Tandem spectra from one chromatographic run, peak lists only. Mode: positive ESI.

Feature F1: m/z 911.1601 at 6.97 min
strong (>30%): 175.1308 909.6081 233.1724 166.1258 349.2575 291.2182 117.0876 908.5927 157.1198 224.1695

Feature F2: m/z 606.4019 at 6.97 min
strong (>30%): 99.0766 108.0823 193.7709 175.1306 232.1132 155.0764 174.0687 227.2001 117.0849 175.0726

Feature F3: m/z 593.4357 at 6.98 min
strong (>30%): 137.1035 108.0832 175.1302 233.1727 215.1469 117.0859 99.0759
medium (5-30%): 81.0260 447.2942 115.0709

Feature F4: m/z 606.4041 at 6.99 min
strong (>30%): 213.1205 261.1378 551.3298 365.1302 227.2024 232.1144 290.1569 175.1288 249.0628 174.0691

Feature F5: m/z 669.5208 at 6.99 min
strong (>30%): 669.5252
medium (5-30%): 666.4350 607.3963 365.1410 495.2612 329.1590 667.4662 439.2147 551.3289 284.2710

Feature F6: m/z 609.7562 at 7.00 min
strong (>30%): 247.8297 157.1217 117.0865 273.1859 267.1750 166.1273 87.0397 175.1355 232.1157 232.8011

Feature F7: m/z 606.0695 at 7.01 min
strong (>30%): 193.7706 175.1323 409.7729 175.0678 357.2029 365.1425 247.8291 108.0884 137.1021 204.0900

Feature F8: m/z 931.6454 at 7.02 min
strong (>30%): 931.6359 929.6011
medium (5-30%): 928.1462 929.1679 928.6594 244.1694 175.1265 563.3911 503.3126 925.2656

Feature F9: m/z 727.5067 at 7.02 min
strong (>30%): 727.5139
medium (5-30%): 724.4778 724.5114 723.4766 269.2481 725.4875 411.3892 725.4485 225.0532 608.5115

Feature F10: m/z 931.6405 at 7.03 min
strong (>30%): 931.6411
medium (5-30%): 929.6017 929.1620 928.6648 930.1378 389.2622 795.5615
weak (<5%): 185.1150 235.1591 563.8965

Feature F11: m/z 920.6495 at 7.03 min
strong (>30%): 917.1226 916.6147 186.1239 233.1744 117.0873 215.1455 917.6204 302.2074 273.1845 621.4252

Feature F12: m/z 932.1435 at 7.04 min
strong (>30%): 932.1443 930.6385
medium (5-30%): 929.5928 929.6658 929.1674 928.1705 175.1313 206.1374 186.1214 853.5805

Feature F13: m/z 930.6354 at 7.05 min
strong (>30%): 930.6384
medium (5-30%): 928.1809 928.6721 117.0885 369.9158 921.1508 244.1650 505.3307 853.5760
weak (<5%): 619.4032

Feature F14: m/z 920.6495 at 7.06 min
strong (>30%): 917.1199 916.6146 917.6212 175.1302 157.1199 185.1144 117.0881 244.1645 621.4240 795.5349

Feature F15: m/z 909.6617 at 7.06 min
strong (>30%): 233.1734 175.1319 117.0880 291.2149 115.0714 157.1217 137.1039 262.1982 204.1504 99.0754

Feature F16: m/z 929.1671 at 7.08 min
strong (>30%): 929.1655
medium (5-30%): 505.3329 244.1625 563.3716 622.4195 795.5370 117.0847 389.2543 621.4060 795.5707

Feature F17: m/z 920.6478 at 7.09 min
strong (>30%): 917.1185 273.1886 215.1432 117.0886 917.6222 302.2077 916.6161 175.1312 331.2278 918.1256

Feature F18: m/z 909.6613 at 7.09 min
strong (>30%): 233.1741 175.1329 117.0884 101.0923 157.1190 108.0828 137.1049
medium (5-30%): 166.1242 349.2587 195.1434

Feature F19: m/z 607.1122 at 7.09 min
strong (>30%): 175.1301 117.0883 108.0824 115.0726
medium (5-30%): 195.1456 166.1280 87.0392 99.0755 137.1052 157.1203

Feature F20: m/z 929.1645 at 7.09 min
strong (>30%): 929.1624 117.0870 389.2484
medium (5-30%): 273.1873 679.4637 175.1273 737.4972 621.4278 853.5769 418.2785

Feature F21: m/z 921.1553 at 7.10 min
strong (>30%): 175.1305 917.1216 273.1867 244.1663 302.2064 117.0878 186.1230 215.1475 737.4987 389.2553

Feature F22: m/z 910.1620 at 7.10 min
strong (>30%): 233.1740 175.1302 117.0880 204.1544 115.0714 291.2153 262.1952 137.1039 108.0818
medium (5-30%): 157.1179

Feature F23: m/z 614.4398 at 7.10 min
strong (>30%): 108.0827 175.1300 117.0891 137.1034 166.1243 233.1751 195.8037 115.0720 99.0757 215.1418

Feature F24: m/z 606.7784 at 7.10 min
strong (>30%): 117.0873 175.1296 108.0817 87.0392
medium (5-30%): 99.0755 137.1029 157.1221 233.1745 166.1274 227.1976

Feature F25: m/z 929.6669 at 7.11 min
strong (>30%): 929.6685 928.1629 186.1221
medium (5-30%): 563.3792 737.5111 679.4493 175.1280 927.1898 621.4197 302.2115

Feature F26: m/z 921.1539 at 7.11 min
strong (>30%): 244.1657 273.1864 117.0878 215.1441 186.1227 302.2073 175.1314 917.1231 679.4594 331.2269

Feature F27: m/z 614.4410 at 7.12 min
strong (>30%): 108.0818 175.1308 117.0877 166.1254 137.1054 115.0707 447.2934 233.1727 215.1467 195.8028

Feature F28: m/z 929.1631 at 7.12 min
strong (>30%): 929.1658
medium (5-30%): 157.1164 175.1319 621.4131 505.3361 737.4958 679.4628 927.1819 447.2947 853.5724

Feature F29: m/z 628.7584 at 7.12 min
strong (>30%): 628.7594 625.5034
medium (5-30%): 117.0882 626.5119 232.1119 108.0825 203.0912 261.1366 115.0730 215.1439

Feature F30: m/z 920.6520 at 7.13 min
strong (>30%): 273.1862 302.2061 215.1441 244.1651 175.1314 233.1758 117.0871 186.1217 621.4171 331.2302

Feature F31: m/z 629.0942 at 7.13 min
strong (>30%): 629.0930
medium (5-30%): 626.5061 117.0869 625.5014 247.8335 108.0820 505.3348 232.1138 627.5082 175.1312

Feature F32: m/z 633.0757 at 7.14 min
strong (>30%): 629.4277 629.7625 633.0732 630.1003
medium (5-30%): 505.3361 261.1321 166.1273 630.4300 290.1590 389.2476

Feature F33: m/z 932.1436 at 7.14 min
strong (>30%): 932.1443
medium (5-30%): 929.6680 929.1647 930.1681 930.6403
weak (<5%): 679.4619 621.4204 563.3748 737.4976 795.5471

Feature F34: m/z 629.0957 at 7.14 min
strong (>30%): 629.0941
medium (5-30%): 625.5019 117.0877 290.1528 175.1307 387.2305 157.1195 626.5030 357.7043 108.0810

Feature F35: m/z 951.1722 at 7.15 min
strong (>30%): 621.4230 244.1635 447.2944 563.3774 505.3321 389.2520 117.0881 360.2517 679.4576 157.1181

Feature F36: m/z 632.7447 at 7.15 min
strong (>30%): 629.0945 629.4279 629.7588 632.7375
medium (5-30%): 505.3330 563.3806 261.1346 630.0953 175.1307 203.0956

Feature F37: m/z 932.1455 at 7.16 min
strong (>30%): 932.1456
medium (5-30%): 929.1636 929.6640 930.1691
weak (<5%): 621.4160 795.5397 679.4567 563.3790 447.2910 505.3383

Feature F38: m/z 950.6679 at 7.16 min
strong (>30%): 186.1227 737.5061 175.1318 117.0866 679.4575 244.1654 233.1729 302.2097 505.3393 273.1886

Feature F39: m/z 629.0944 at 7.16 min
strong (>30%): 629.0916
medium (5-30%): 108.0828 117.0872 261.1363 232.1163 626.5140 213.7837 193.7742 313.1943 233.1739

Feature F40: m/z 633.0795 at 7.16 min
strong (>30%): 629.7611 629.4268 633.0750 629.0876
medium (5-30%): 157.1201 630.4296 244.1689 203.0961 186.1210 630.0993

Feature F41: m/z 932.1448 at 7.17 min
strong (>30%): 932.1442
medium (5-30%): 929.1640 929.6653 930.1667
weak (<5%): 679.4568 737.5031 563.3787 186.1240 175.1313 244.1633

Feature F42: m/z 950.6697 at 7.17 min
strong (>30%): 117.0869 273.1867 679.4565 175.1298 921.1532 621.4226 505.3366 233.1756 563.3752 737.5120

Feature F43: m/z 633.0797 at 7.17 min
strong (>30%): 629.4242 633.0784 629.7596 630.0897 117.0880
medium (5-30%): 232.1134 115.0716 622.4161 563.3574 81.0272

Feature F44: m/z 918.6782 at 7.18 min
strong (>30%): 244.1659 273.1869 175.1311 186.1226 117.0868 621.4181 447.2953 215.1445 737.5002 679.4596

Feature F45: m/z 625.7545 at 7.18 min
strong (>30%): 622.0289 623.0316
medium (5-30%): 624.0327 540.0054
weak (<5%): 541.0048 558.0176 331.9530 117.0872 393.9716 477.9918

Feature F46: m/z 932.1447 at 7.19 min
strong (>30%): 932.1442
medium (5-30%): 929.6650 929.1648 930.1691
weak (<5%): 563.3765 795.5445 186.1225 737.4997 621.4182 447.2961

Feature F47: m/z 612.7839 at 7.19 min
strong (>30%): 108.0822 117.0879 175.1310 137.1037 195.1478 166.1268 233.1737 195.8048 215.1497 99.0761

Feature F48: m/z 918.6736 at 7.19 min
strong (>30%): 273.1869 186.1225 244.1660 175.1305 737.5049 447.2936 679.4614 505.3348 621.4160 302.2075

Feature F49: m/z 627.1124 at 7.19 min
strong (>30%): 624.0333
medium (5-30%): 193.7704 232.1164 117.0879 623.0396 108.0823 625.0305 161.0791 213.1175 448.2985

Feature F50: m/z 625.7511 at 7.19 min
strong (>30%): 622.0286 623.0334
medium (5-30%): 624.0328 540.0038
weak (<5%): 477.9915 558.0159 245.9374 331.9566 541.0087 475.9929

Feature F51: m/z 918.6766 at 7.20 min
strong (>30%): 273.1866 447.2951 244.1648 737.5047 186.1225 175.1307 117.0874 215.1454 679.4608 302.2064

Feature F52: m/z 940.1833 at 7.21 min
strong (>30%): 938.6243 937.6194 233.1733 291.2170 117.0871 938.1208 175.1289 262.1966 137.1028 157.1202

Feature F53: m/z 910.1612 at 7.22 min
strong (>30%): 233.1735 175.1314 291.2158 117.0879 137.1035 115.0715 262.1944 204.1538 99.0759 108.0811

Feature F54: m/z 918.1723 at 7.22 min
strong (>30%): 215.1446 273.1865 175.1301 244.1662 117.0878 679.4643 302.2088 186.1223 795.5414 621.4177

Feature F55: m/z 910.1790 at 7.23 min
strong (>30%): 233.1752 175.1314 117.0873 291.2161 166.1260 137.1043 262.1958 108.0818 115.0725 204.1525

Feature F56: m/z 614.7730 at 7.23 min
strong (>30%): 233.1758 137.1034 108.0818 175.1317 117.0868 195.1470 186.1231 389.2498 166.1268 563.3781

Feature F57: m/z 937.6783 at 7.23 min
strong (>30%): 933.1506 933.6509 934.1463 233.1747
medium (5-30%): 291.2183 175.1317 117.0883 932.6473 262.1948 349.2613

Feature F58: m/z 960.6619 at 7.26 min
strong (>30%): 960.6627
medium (5-30%): 958.1896 957.1782 958.6857 957.6746 621.4188 117.0854 175.1328 737.5142 273.6967

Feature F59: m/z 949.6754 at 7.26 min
strong (>30%): 946.6429 946.1417 117.0882 679.4598 447.2905 945.6324 563.3768 273.1875 233.1744 503.3224

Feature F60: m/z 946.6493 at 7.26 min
strong (>30%): 946.6422 505.3359 563.3774 175.1317 853.5709 117.0875 233.1763 244.1687 389.2682 737.5081

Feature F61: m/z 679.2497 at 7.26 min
strong (>30%): 365.1350 337.1060
medium (5-30%): 366.1410 338.1087 121.1027
weak (<5%): 677.4397 622.4215 166.1356 653.7272 385.2934

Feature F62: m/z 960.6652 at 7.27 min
strong (>30%): 960.6638
medium (5-30%): 958.6924 958.1810 957.6897 957.1655
weak (<5%): 157.1207 331.2314 387.7909 390.2704 621.4109

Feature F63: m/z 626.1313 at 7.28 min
strong (>30%): 623.0297
medium (5-30%): 624.0347 622.0280 541.0043
weak (<5%): 117.0862 108.0818 233.1719 540.0020 175.1311 558.0214

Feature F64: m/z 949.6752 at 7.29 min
strong (>30%): 946.1458 945.6407 273.1850 946.6406 302.2076 244.1686 117.0883 175.1292 99.0747 233.1779

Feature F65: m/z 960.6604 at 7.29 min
strong (>30%): 960.6614
medium (5-30%): 958.6775 958.1893
weak (<5%): 957.6740 957.1824 206.1422 737.5135 621.4186 157.1015 959.1181

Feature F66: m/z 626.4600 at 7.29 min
strong (>30%): 623.0314
medium (5-30%): 624.0327 175.1331 622.0256
weak (<5%): 233.1715 108.0807 117.0880 166.1248 559.0192 99.0764

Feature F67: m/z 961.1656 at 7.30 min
strong (>30%): 961.1655 959.6537
medium (5-30%): 958.1857 958.6865 959.1973 957.6842
weak (<5%): 563.3777 505.3446 959.4775 331.2313

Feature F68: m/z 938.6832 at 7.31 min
strong (>30%): 233.1729 175.1312 117.0881 262.1937 108.0803 157.1224
medium (5-30%): 137.1037 166.1269 291.2196 99.0762

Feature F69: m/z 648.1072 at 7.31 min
strong (>30%): 337.1051
medium (5-30%): 648.1032 338.1094
weak (<5%): 99.0767 233.1724 286.1828 117.0862 637.3457 166.1229 339.1093

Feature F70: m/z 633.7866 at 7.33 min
strong (>30%): 108.0819 117.0886 175.1311 137.1035 166.1240 233.1757 81.0260 87.0394 447.2909 195.8032

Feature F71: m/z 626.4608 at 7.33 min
strong (>30%): 623.0300
medium (5-30%): 624.0344 117.0880 175.1283 166.1255 108.0809 233.1715 541.0109 137.1024 245.9368

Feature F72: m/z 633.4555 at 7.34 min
strong (>30%): 108.0816 117.0877 175.1306 233.1744 215.1514 244.1632 99.0766 195.8026 137.1053 157.1194

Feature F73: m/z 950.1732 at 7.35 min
strong (>30%): 273.1876 737.5026 853.5853 621.4146 117.0882 679.4553 795.5447 302.2078 175.1305 505.3383

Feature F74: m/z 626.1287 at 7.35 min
strong (>30%): 623.0320
medium (5-30%): 117.0870 624.0357 108.0818 175.1307 622.0317 233.1747 166.1244 541.0020 99.0772

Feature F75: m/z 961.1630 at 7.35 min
strong (>30%): 961.1642
medium (5-30%): 959.6555 958.1862 959.1920 958.6747
weak (<5%): 853.5830 679.4576 563.3767 957.7000 795.5476

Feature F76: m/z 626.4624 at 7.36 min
strong (>30%): 623.0312 117.0877
medium (5-30%): 624.0332 108.0820 175.1306 233.1730 137.1046 115.0704 291.2182 166.1258

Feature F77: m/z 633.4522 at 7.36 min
strong (>30%): 108.0819 166.1255 215.1502 137.1049 175.1283 117.0878 115.0698 87.0397 234.8316 563.3748

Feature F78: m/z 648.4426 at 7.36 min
strong (>30%): 648.4407 337.1035
medium (5-30%): 117.0864 338.1124 186.1225 175.1314
weak (<5%): 496.3202 108.0803 204.0919 233.1761

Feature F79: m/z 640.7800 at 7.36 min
strong (>30%): 247.8259 186.1213 117.0867 409.2709 467.3070 447.2934 248.1611 81.0270 438.2900 337.0940

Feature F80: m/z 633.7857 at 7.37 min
strong (>30%): 108.0818 117.0872 233.1750 215.1486 137.1046 175.1338 166.1249 99.0760 186.1238 195.8018

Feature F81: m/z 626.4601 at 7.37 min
strong (>30%): 623.0334 117.0875
medium (5-30%): 175.1304 624.0344 108.0803 233.1756 115.0732 166.1266 137.1026 541.0123

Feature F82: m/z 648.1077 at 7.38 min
strong (>30%): 648.1082 337.1055
medium (5-30%): 338.1070 233.1734 117.0870 438.2825 621.4180 505.3396
weak (<5%): 166.1271 563.3829

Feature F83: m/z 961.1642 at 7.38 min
strong (>30%): 961.1662
medium (5-30%): 958.6852 959.1884
weak (<5%): 958.1796 621.4150 737.4973 679.4678 505.3361 795.5456 447.2950

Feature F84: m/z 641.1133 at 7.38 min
strong (>30%): 247.8300 447.2950 117.0871 505.3304 409.2653 389.2510 244.1656 337.1018 215.1436 525.8543

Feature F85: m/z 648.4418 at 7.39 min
strong (>30%): 648.4399 337.1051
medium (5-30%): 338.1087 117.0855 175.1310
weak (<5%): 166.1249 233.1694 194.1068 247.8317 467.3047

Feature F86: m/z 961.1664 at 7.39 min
strong (>30%): 961.1649
medium (5-30%): 958.6916 958.1832
weak (<5%): 959.6591 959.1862 853.5860 563.3781 679.4540 854.5862 389.2517

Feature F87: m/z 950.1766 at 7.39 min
strong (>30%): 273.1843 737.4991 563.3809 244.1660 117.0870 679.4598 302.2064 215.1437 447.2952 186.1223

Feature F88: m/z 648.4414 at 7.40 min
strong (>30%): 648.4407 337.1045
medium (5-30%): 338.1048 117.0874 99.0777
weak (<5%): 233.1746 175.1311 108.0807 137.1046 247.8322

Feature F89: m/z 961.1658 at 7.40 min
strong (>30%): 961.1654
weak (<5%): 958.6852 958.1860 959.6626 959.1899 621.4128 679.4466 389.2516 563.3766 447.2876

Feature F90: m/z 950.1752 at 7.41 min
strong (>30%): 679.4598 244.1668 795.5489 117.0880 621.4170 737.5001 273.1879 447.2967 215.1440 331.2293

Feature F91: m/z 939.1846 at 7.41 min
strong (>30%): 233.1739 117.0860 175.1308 157.1209 291.2157 349.2588 262.1982 115.0709 108.0826 166.1276

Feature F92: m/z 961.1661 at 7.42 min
strong (>30%): 961.1658
medium (5-30%): 958.1848 958.6843
weak (<5%): 959.1903 853.5938 679.4513 447.3001 175.1338 621.4177 795.5527

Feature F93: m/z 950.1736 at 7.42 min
strong (>30%): 244.1635 679.4599 117.0880 737.5013 302.2064 505.3378 795.5391 621.4165 273.1871 563.3759

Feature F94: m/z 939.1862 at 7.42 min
strong (>30%): 175.1294 233.1723 117.0871 291.2161 262.1965 108.0837 99.0763 101.0928 157.1199
medium (5-30%): 115.0722

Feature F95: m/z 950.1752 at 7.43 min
strong (>30%): 795.5461 621.4134 679.4607 505.3377 273.1855 737.5008 244.1657 302.2094 563.3785 99.0758

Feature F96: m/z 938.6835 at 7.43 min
strong (>30%): 175.1305 233.1740 117.0883 262.1937 291.2137 108.0824 115.0721 204.1516 157.1174 87.0398

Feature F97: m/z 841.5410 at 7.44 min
strong (>30%): 841.5394
medium (5-30%): 445.3145 489.3378 401.2886 507.2682 357.2634
weak (<5%): 446.3202 383.2813 279.0645 367.1158

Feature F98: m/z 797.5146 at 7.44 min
strong (>30%): 797.5153
medium (5-30%): 445.3178 401.2794 357.2617 323.0829 463.2469 367.1251 795.5400 489.3480 358.2684

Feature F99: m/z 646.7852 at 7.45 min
strong (>30%): 337.1035
medium (5-30%): 175.1306 193.7733 338.1065 389.2497 117.0855 306.2053 505.3344 438.2867 380.2536

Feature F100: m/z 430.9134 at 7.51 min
strong (>30%): 226.9492
medium (5-30%): 90.9697 158.9608 311.2873 294.9321 362.9217 326.9572 282.0702 219.0355 190.0963

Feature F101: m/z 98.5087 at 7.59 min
strong (>30%): 96.0051 86.9999
medium (5-30%): 97.0056 87.9986 89.9334
weak (<5%): 90.9444

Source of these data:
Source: Homo sapiens
Acquired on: maXis
Sample: material: skin; clinical group: healthy
Study: DrugMetabolism
Repository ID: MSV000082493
